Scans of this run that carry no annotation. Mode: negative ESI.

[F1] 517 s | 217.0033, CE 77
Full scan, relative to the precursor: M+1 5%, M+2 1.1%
strong (>30%): 59.0139 174.9929
medium (5-30%): 217.0041

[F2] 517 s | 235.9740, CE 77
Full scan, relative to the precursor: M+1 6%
strong (>30%): 59.0140
medium (5-30%): 125.4469 138.4242 148.4641 219.8626

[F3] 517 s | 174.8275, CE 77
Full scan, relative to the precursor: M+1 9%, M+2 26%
strong (>30%): 174.8286
medium (5-30%): 59.2058 70.5544 119.8939 158.1342

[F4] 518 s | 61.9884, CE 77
strong (>30%): 61.9885
medium (5-30%): 45.9936

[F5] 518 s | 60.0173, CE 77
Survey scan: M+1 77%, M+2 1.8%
strong (>30%): 60.0173

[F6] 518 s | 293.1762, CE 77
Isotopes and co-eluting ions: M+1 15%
strong (>30%): 220.1469 221.1544 236.1053
medium (5-30%): 73.9326 115.0863

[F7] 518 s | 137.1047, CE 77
strong (>30%): 137.1047
medium (5-30%): 53.9430 76.9698 93.0461 94.9808 99.9260

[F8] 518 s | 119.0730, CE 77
strong (>30%): 76.9702 119.0730

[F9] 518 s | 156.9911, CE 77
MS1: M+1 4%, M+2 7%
strong (>30%): 59.0139

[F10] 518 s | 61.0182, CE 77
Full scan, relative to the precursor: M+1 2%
strong (>30%): 61.0182

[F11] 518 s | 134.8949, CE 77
strong (>30%): 134.8949
medium (5-30%): 99.9260

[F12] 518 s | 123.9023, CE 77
strong (>30%): 123.9021
medium (5-30%): 44.9390 95.0740

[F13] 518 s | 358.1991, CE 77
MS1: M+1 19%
strong (>30%): 63.2951 69.1904 94.5805 98.1781 116.0721 128.2225 180.1033

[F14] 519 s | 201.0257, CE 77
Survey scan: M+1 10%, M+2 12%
strong (>30%): 59.0139
medium (5-30%): 157.0358 201.0261

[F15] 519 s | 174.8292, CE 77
strong (>30%): 174.8285
medium (5-30%): 48.9421 50.1495 51.5182 62.8343 73.6003 105.6385 134.3201

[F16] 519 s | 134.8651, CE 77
strong (>30%): 99.9259 134.8659

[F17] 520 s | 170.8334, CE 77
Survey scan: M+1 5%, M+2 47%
strong (>30%): 170.8335
weak (<5%): 43.0525 79.8711

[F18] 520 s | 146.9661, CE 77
strong (>30%): 61.9885

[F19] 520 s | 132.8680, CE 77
strong (>30%): 132.8681
weak (<5%): 61.0749 64.0273

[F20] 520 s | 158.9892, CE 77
strong (>30%): 59.0140 99.9262 116.9287
medium (5-30%): 86.0377 114.9495

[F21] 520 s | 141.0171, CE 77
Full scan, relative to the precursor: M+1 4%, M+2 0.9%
strong (>30%): 59.0139

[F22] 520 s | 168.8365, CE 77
strong (>30%): 168.8367
weak (<5%): 40.8017 44.8591 65.6202 70.9723 81.9781 124.5544

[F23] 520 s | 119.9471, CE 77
strong (>30%): 61.9885
medium (5-30%): 40.8602 50.6067 62.5593 94.4781 109.1398

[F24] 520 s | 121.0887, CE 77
strong (>30%): 121.0888
medium (5-30%): 40.9792 50.9348 113.0350

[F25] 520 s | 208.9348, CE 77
strong (>30%): 58.9192 84.3826 133.3719

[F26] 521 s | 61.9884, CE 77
strong (>30%): 61.9885
medium (5-30%): 45.9936

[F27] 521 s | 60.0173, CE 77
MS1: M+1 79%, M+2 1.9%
strong (>30%): 60.0173

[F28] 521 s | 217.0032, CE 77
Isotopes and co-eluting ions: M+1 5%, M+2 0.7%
strong (>30%): 59.0139 174.9927
medium (5-30%): 217.0033

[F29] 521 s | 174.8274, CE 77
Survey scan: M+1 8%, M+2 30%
strong (>30%): 174.8292
medium (5-30%): 51.9628 141.9334 153.9080

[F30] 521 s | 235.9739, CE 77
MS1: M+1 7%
strong (>30%): 59.0140
medium (5-30%): 59.0172 66.9473 75.9642 177.9975 232.8899

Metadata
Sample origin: Escherichia coli
Instrument: Thermo Orbitrap Exploris 240
Time: 4 h
Material: bacterial cell pellet
Dose: 4x MIC
Strain: clinical isolate
Title: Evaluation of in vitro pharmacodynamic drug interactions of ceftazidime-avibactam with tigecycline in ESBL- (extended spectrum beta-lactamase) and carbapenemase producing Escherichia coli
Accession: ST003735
